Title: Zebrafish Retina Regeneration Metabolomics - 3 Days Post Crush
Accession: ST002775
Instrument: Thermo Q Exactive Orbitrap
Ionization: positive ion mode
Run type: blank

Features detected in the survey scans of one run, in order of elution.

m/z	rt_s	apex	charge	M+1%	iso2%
253.216	175	3.4e4	-	-	-
117.110	177	5.9e4	-	-	-
302.269	177	4.3e4	-	-	-
137.096	177	4.1e4	-	-	-
244.263	177	4.1e4	-	-	-
512.415	177	3.4e4	-	-	-
244.933	178	4.5e4	-	-	-
537.164	178	4.3e4	-	-	-
177.127	178	4.2e4	-	-	-
219.114	178	4.2e4	-	-	-
196.126	178	4.1e4	-	-	-
205.158	178	4.0e4	-	-	-
135.104	178	3.6e4	-	-	-
251.164	178	3.4e4	-	-	-
74.069	179	3.5e4	-	-	-
284.331	180	4.9e4	-	-	-
133.960	181	4.9e4	-	-	-
131.156	182	4.4e4	-	-	-
115.112	182	4.1e4	-	-	-
151.148	182	3.0e4	-	-	-
186.221	183	5.0e4	-	-	-
99.056	183	3.5e4	-	-	-
144.102	183	2.9e4	-	-	-
157.170	184	5.3e4	-	-	-
172.141	184	4.6e4	-	-	-
112.112	184	4.5e4	-	-	-
271.226	184	3.6e4	-	-	-
240.131	184	3.3e4	-	-	-
242.222	184	3.2e4	-	-	-
186.981	184	3.0e4	-	-	-
217.158	185	4.2e4	-	-	-
113.964	185	3.3e4	-	-	-
142.086	185	3.3e4	-	-	-
200.201	185	2.7e4	-	-	-
322.285	187	5.3e4	-	-	-
169.086	187	4.7e4	-	-	-
192.175	188	5.9e4	-	-	-
274.274	188	5.4e4	-	-	-
152.016	188	4.2e4	-	-	-
179.143	188	4.2e4	-	-	-
77.039	188	4.0e4	-	-	-
205.158	189	4.4e4	-	-	-
120.081	189	4.1e4	-	-	-
240.195	189	3.9e4	-	-	-
254.183	189	3.7e4	-	-	-
197.128	189	3.2e4	-	-	-
133.101	190	4.8e4	-	-	-
162.058	190	4.4e4	-	-	-
168.123	190	3.9e4	-	-	-
235.205	191	5.9e4	-	-	-
126.111	191	5.6e4	-	-	-
85.065	191	5.0e4	-	-	-
151.075	191	3.8e4	-	-	-
116.053	191	3.6e4	-	-	-
173.117	191	3.4e4	-	-	-
142.086	191	3.1e4	-	-	-
157.142	192	5.4e4	-	-	-
371.101	192	5.0e4	-	-	-
87.081	192	4.8e4	-	-	-
97.102	192	4.2e4	-	-	-
199.101	192	4.0e4	-	-	-
174.957	192	3.6e4	-	-	-
199.133	192	3.5e4	-	-	-
156.102	192	3.4e4	-	-	-
183.174	193	4.9e4	-	-	-
610.183	193	3.2e4	-	-	-
122.115	194	5.8e4	-	-	-
110.060	194	4.6e4	-	-	-
149.096	194	3.7e4	-	-	-
74.069	194	3.2e4	-	-	-
222.157	195	4.9e4	-	-	-
167.091	195	4.6e4	-	-	-
204.138	195	4.5e4	-	-	-
229.216	195	3.8e4	-	-	-
99.044	196	4.0e4	-	-	-
179.064	196	3.3e4	-	-	-
85.078	197	4.9e4	-	-	-
139.050	197	4.2e4	-	-	-
334.303	197	3.5e4	-	-	-
258.933	197	3.0e4	-	-	-
99.056	198	3.4e4	-	-	-
202.180	198	2.9e4	-	-	-
197.128	200	3.8e4	-	-	-
177.127	200	3.6e4	-	-	-
328.011	201	3.6e4	-	-	-
170.154	201	3.2e4	-	-	-
327.078	201	3.0e4	-	-	-
138.091	201	2.8e4	-	-	-
165.127	202	3.5e4	-	-	-
75.045	203	4.7e4	-	-	-
123.044	203	4.5e4	-	-	-
299.079	203	4.2e4	-	-	-
227.164	203	3.9e4	-	-	-
299.061	204	5.9e4	-	-	-
121.029	204	5.0e4	-	-	-
226.191	204	4.8e4	-	-	-
246.921	204	4.4e4	-	-	-
345.062	204	4.0e4	-	-	-
115.089	204	3.8e4	-	-	-
172.097	204	3.5e4	-	-	-
240.884	204	3.4e4	-	-	-
214.180	204	3.3e4	-	-	-
125.032	204	3.3e4	-	-	-
225.060	204	3.1e4	-	-	-
309.227	205	3.7e4	-	-	-
252.188	206	3.5e4	-	-	-
406.329	206	3.3e4	-	-	-
393.290	206	3.2e4	-	-	-
212.176	207	4.3e4	-	-	-
125.071	207	4.1e4	-	-	-
90.064	207	3.1e4	-	-	-
242.222	208	5.4e4	-	-	-
188.128	209	3.4e4	-	-	-
99.056	210	3.2e4	-	-	-
137.096	211	4.0e4	-	-	-
75.056	211	3.8e4	-	-	-
192.175	211	2.6e4	-	-	-
343.295	212	6.1e4	-	-	-
131.070	212	3.4e4	-	-	-
103.062	212	3.2e4	-	-	-
162.058	213	3.9e4	-	-	-
129.988	213	2.9e4	-	-	-
187.096	213	2.9e4	-	-	-
254.183	214	3.0e4	-	-	-
162.112	214	2.8e4	-	-	-
130.050	215	5.1e4	-	-	-
199.988	215	4.1e4	-	-	-
224.063	215	3.8e4	-	-	-
199.101	215	3.0e4	-	-	-
197.190	215	2.9e4	-	-	-
330.008	216	3.3e4	-	-	-
137.060	217	4.6e4	-	-	-
253.216	217	3.8e4	-	-	-
302.269	217	3.2e4	-	-	-
219.114	218	4.3e4	-	-	-
193.107	218	3.8e4	-	-	-
183.174	218	3.7e4	-	-	-
424.363	218	3.4e4	-	-	-
124.039	218	2.9e4	-	-	-
281.051	219	3.8e4	-	-	-
197.128	219	3.3e4	-	-	-
108.045	219	2.9e4	-	-	-
610.183	219	2.8e4	-	-	-
156.102	220	3.3e4	-	-	-
226.180	220	3.1e4	-	-	-
152.082	220	3.0e4	-	-	-
406.329	220	2.9e4	-	-	-
212.100	220	2.7e4	-	-	-
258.933	222	4.2e4	-	-	-
136.073	222	3.5e4	-	-	-
112.051	222	3.1e4	-	-	-
177.127	222	2.9e4	-	-	-
293.307	223	5.4e4	-	-	-
206.138	223	3.5e4	-	-	-
482.405	223	3.4e4	-	-	-
149.096	223	3.3e4	-	-	-
174.957	223	2.8e4	-	-	-
129.102	224	5.9e4	-	-	-
113.071	224	4.1e4	-	-	-
204.113	224	4.0e4	-	-	-
371.315	224	3.1e4	-	-	-
186.149	225	3.1e4	-	-	-
187.133	225	2.9e4	-	-	-
344.227	226	2.6e4	-	-	-
74.069	226	2.6e4	-	-	-
388.022	228	4.0e4	-	-	-
249.915	230	4.4e4	-	-	-
172.083	231	4.0e4	-	-	-
126.102	231	3.9e4	-	-	-
256.263	231	3.2e4	-	-	-
226.180	231	2.3e4	-	-	-
195.114	232	3.4e4	-	-	-
121.089	232	3.3e4	-	-	-
109.076	232	3.0e4	-	-	-
173.117	232	2.9e4	-	-	-
165.925	233	5.0e4	-	-	-
253.216	233	2.8e4	-	-	-
251.164	234	3.0e4	-	-	-
127.087	234	2.7e4	-	-	-
144.102	235	2.5e4	-	-	-
199.133	236	3.0e4	-	-	-
198.185	236	2.6e4	-	-	-
285.298	237	2.3e4	-	-	-
103.062	237	2.3e4	-	-	-
202.180	238	3.2e4	-	-	-
116.053	238	2.8e4	-	-	-
264.855	239	4.1e4	-	-	-
117.114	239	3.3e4	-	-	-
213.148	239	3.0e4	-	-	-
229.216	239	2.7e4	-	-	-
162.112	240	3.2e4	-	-	-
201.123	240	3.0e4	-	-	-
156.102	240	2.7e4	-	-	-
102.055	241	2.8e4	-	-	-
240.195	241	2.8e4	-	-	-
262.907	242	5.7e4	-	-	-
144.113	242	5.2e4	-	-	-
223.884	242	4.0e4	-	-	-
213.138	242	3.2e4	-	-	-
283.876	244	3.1e4	-	-	-
112.120	244	2.3e4	-	-	-
164.126	246	5.6e4	-	-	-
177.112	246	3.2e4	-	-	-
225.881	246	2.6e4	-	-	-
227.154	246	2.6e4	-	-	-
157.133	248	2.7e4	-	-	-
121.089	248	2.6e4	-	-	-
526.431	248	2.5e4	-	-	-
152.070	249	2.4e4	-	-	-
537.164	249	2.3e4	-	-	-
126.055	250	3.4e4	-	-	-
141.164	250	2.7e4	-	-	-
138.066	251	3.4e4	-	-	-
206.139	251	2.9e4	-	-	-
610.184	251	2.8e4	-	-	-
152.057	252	5.4e4	-	-	-
145.133	253	2.9e4	-	-	-
131.070	253	2.6e4	-	-	-
127.087	253	2.5e4	-	-	-
229.143	253	2.3e4	-	-	-
131.118	253	2.2e4	-	-	-
148.097	254	4.3e4	-	-	-
174.992	254	3.3e4	-	-	-
255.063	255	3.5e4	-	-	-
88.040	255	2.5e4	-	-	-
140.082	256	5.3e4	-	-	-
162.112	256	3.2e4	-	-	-
137.060	256	3.1e4	-	-	-
394.352	256	2.9e4	-	-	-
188.128	256	2.6e4	-	-	-
101.071	256	2.5e4	-	-	-
151.075	256	2.4e4	-	-	-
256.263	257	2.7e4	-	-	-
187.133	257	2.5e4	-	-	-
147.076	259	4.5e4	-	-	-
122.060	259	2.9e4	-	-	-
164.092	259	2.7e4	-	-	-
318.264	259	2.4e4	-	-	-
249.144	259	2.4e4	-	-	-
537.165	259	2.3e4	-	-	-
187.096	259	2.2e4	-	-	-
128.057	260	4.3e4	-	-	-
196.878	260	3.5e4	-	-	-
253.216	260	2.9e4	-	-	-
97.040	260	2.4e4	-	-	-
139.915	261	5.3e4	-	-	-
114.894	261	2.9e4	-	-	-
294.877	262	3.6e4	-	-	-
81.045	262	3.3e4	-	-	-
249.907	262	3.1e4	-	-	-
164.128	262	2.1e4	-	-	-
201.123	263	3.0e4	-	-	-
172.083	263	2.8e4	-	-	-
193.107	263	2.6e4	-	-	-
173.117	264	2.8e4	-	-	-
192.138	264	2.7e4	-	-	-
98.920	264	2.3e4	-	-	-
256.263	265	2.7e4	-	-	-
227.164	265	2.6e4	-	-	-
152.070	265	2.5e4	-	-	-
114.111	265	2.4e4	-	-	-
227.154	265	2.2e4	-	-	-
264.855	267	3.0e4	-	-	-
164.008	267	2.8e4	-	-	-
126.101	268	3.4e4	-	-	-
297.239	268	2.5e4	-	-	-
120.102	268	2.2e4	-	-	-
280.847	269	4.4e4	-	-	-
265.131	269	2.8e4	-	-	-
205.138	269	2.3e4	-	-	-
187.119	270	6.1e4	-	-	-
145.108	270	4.2e4	-	-	-
296.821	270	3.3e4	-	-	-
204.123	270	3.1e4	-	-	-
108.045	270	2.9e4	-	-	-
124.039	270	2.1e4	-	-	-
166.144	270	2.0e4	-	-	-
272.794	271	3.7e4	-	-	-
253.216	271	2.8e4	-	-	-
258.818	271	2.4e4	-	-	-
283.175	271	2.4e4	-	-	-
177.139	271	2.3e4	-	-	-
142.086	271	2.2e4	-	-	-
251.200	271	2.2e4	-	-	-
144.102	271	2.2e4	-	-	-
256.820	272	5.1e4	-	-	-
165.127	272	2.5e4	-	-	-
122.060	273	2.9e4	-	-	-
251.164	273	2.6e4	-	-	-
212.839	274	3.3e4	-	-	-
284.888	274	2.6e4	-	-	-
141.164	274	2.4e4	-	-	-
129.110	274	2.4e4	-	-	-
121.065	274	2.2e4	-	-	-
254.823	275	4.0e4	-	-	-
249.907	275	2.5e4	-	-	-
240.859	275	2.1e4	-	-	-
198.862	276	6.0e4	-	-	-
282.844	276	3.2e4	-	-	-
177.127	276	2.7e4	-	-	-
152.016	276	2.6e4	-	-	-
186.149	276	2.5e4	-	-	-
99.044	276	2.4e4	-	-	-
610.184	276	2.4e4	-	-	-
99.056	276	2.3e4	-	-	-
124.938	277	5.2e4	-	-	-
224.885	277	5.0e4	-	-	-
122.099	278	4.5e4	-	-	-
218.936	278	3.5e4	-	-	-
336.861	278	3.0e4	-	-	-
225.881	278	2.9e4	-	-	-
256.263	278	2.3e4	-	-	-
212.139	279	5.7e4	-	-	-
139.075	280	5.7e4	-	-	-
281.842	280	3.1e4	-	-	-
128.082	281	4.2e4	-	-	-
206.894	281	2.8e4	-	-	-
250.804	281	2.1e4	-	-	-
115.958	282	4.1e4	-	-	-
175.913	282	2.8e4	-	-	-
164.920	282	2.7e4	-	-	-
334.303	282	2.2e4	-	-	-
327.078	282	2.2e4	-	-	-
252.188	282	2.0e4	-	-	-
116.096	282	2.0e4	-	-	-
156.984	283	2.1e4	-	-	-
200.859	283	1.9e4	-	-	-
140.903	284	4.7e4	-	-	-
173.916	284	4.3e4	-	-	-
190.848	284	3.6e4	-	-	-
192.845	284	3.4e4	-	-	-
280.906	284	2.8e4	-	-	-
131.962	284	2.3e4	-	-	-
112.112	285	4.2e4	-	-	-
216.922	285	2.9e4	-	-	-
324.216	285	2.7e4	-	-	-
134.887	286	2.8e4	-	-	-
445.120	286	2.5e4	-	-	-
132.890	287	4.3e4	-	-	-
156.102	287	1.8e4	-	-	-
120.102	289	4.5e4	-	-	-
251.164	289	2.9e4	-	-	-
361.811	290	2.4e4	-	-	-
204.123	290	2.2e4	-	-	-
102.055	291	2.1e4	-	-	-
142.086	291	2.1e4	-	-	-
358.201	292	5.7e4	-	-	-
200.877	292	2.6e4	-	-	-
174.957	292	2.5e4	-	-	-
227.164	292	2.4e4	-	-	-
109.076	292	2.2e4	-	-	-
132.150	293	5.4e4	-	-	-
183.945	293	4.1e4	-	-	-
226.954	293	3.0e4	-	-	-
185.023	293	2.2e4	-	-	-
610.184	293	2.1e4	-	-	-
101.116	294	3.0e4	-	-	-
226.910	294	2.8e4	-	-	-
144.915	294	2.4e4	-	-	-
371.315	294	2.0e4	-	-	-
217.112	295	3.1e4	-	-	-
164.128	295	2.9e4	-	-	-
300.885	296	2.4e4	-	-	-
278.893	296	2.3e4	-	-	-
537.164	296	1.9e4	-	-	-
242.973	297	2.2e4	-	-	-
185.990	297	1.9e4	-	-	-
212.139	298	2.9e4	-	-	-
338.870	298	2.5e4	-	-	-
294.877	298	2.3e4	-	-	-
118.142	298	2.0e4	-	-	-
293.195	299	1.8e4	-	-	-
108.074	300	2.0e4	-	-	-
169.170	300	1.9e4	-	-	-
436.342	301	4.1e4	-	-	-
306.300	301	3.4e4	-	-	-
134.081	301	2.4e4	-	-	-
199.988	301	2.3e4	-	-	-
86.097	301	2.2e4	-	-	-
200.040	301	2.1e4	-	-	-
165.127	301	1.9e4	-	-	-
115.087	302	2.7e4	-	-	-
98.097	303	3.1e4	-	-	-
244.920	304	2.8e4	-	-	-
320.316	305	2.9e4	-	-	-
249.970	306	2.5e4	-	-	-
234.178	306	1.7e4	-	-	-
218.984	307	3.9e4	-	-	-
162.967	307	2.7e4	-	-	-
175.954	307	2.7e4	-	-	-
125.071	307	2.2e4	-	-	-
133.930	307	2.1e4	-	-	-
348.201	307	1.9e4	-	-	-
122.060	307	1.9e4	-	-	-
195.968	308	5.5e4	-	-	-
208.039	308	4.8e4	-	-	-
142.976	308	4.4e4	-	-	-
174.957	308	2.9e4	-	-	-
128.951	308	2.9e4	-	-	-
142.026	308	2.5e4	-	-	-
